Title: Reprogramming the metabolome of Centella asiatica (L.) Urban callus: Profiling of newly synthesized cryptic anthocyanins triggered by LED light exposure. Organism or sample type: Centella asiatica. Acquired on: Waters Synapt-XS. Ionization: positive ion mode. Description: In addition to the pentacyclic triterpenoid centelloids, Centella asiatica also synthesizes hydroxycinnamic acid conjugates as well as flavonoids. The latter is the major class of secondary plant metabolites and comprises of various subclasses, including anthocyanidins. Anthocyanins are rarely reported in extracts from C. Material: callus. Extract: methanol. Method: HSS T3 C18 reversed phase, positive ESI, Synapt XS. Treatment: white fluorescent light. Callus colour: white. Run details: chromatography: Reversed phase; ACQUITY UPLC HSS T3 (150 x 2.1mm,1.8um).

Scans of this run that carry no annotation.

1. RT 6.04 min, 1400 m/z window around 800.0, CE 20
101.071: 100.0

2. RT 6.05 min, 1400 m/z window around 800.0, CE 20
101.071: 100.0

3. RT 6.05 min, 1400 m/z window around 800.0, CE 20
127.052: 100.0

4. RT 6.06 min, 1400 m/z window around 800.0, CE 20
101.069: 100.0
298.114: 17.5
298.130: 43.4
298.152: 16.3

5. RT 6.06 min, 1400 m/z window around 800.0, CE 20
101.069: 88.3
136.073: 100.0
261.172: 62.3
298.121: 21.9
298.134: 34.7

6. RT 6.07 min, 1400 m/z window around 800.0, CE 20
136.073: 100.0
298.123: 33.6
298.138: 7.3

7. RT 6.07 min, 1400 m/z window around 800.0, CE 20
136.072: 100.0
298.105: 20.4
298.130: 38.0
308.099: 30.6
308.110: 18.0
308.131: 31.4

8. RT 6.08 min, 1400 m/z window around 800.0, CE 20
136.069: 85.8
136.078: 100.0
298.106: 19.2
298.125: 23.0
308.110: 24.9
308.129: 8.0

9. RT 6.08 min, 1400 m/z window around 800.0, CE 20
136.073: 100.0
298.123: 41.1
298.141: 18.9
308.108: 42.3
308.129: 24.6

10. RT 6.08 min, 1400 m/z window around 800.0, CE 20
136.071: 100.0
308.095: 15.2
308.114: 25.2
308.122: 24.8
308.138: 19.6

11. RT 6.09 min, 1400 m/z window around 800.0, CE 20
136.060: 63.2
136.071: 100.0
136.082: 36.3
298.119: 32.6
298.135: 19.7
308.094: 9.8
308.106: 31.6
308.117: 27.5

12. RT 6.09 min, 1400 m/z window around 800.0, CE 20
136.075: 100.0
298.087: 4.0
298.112: 42.0
298.134: 16.7
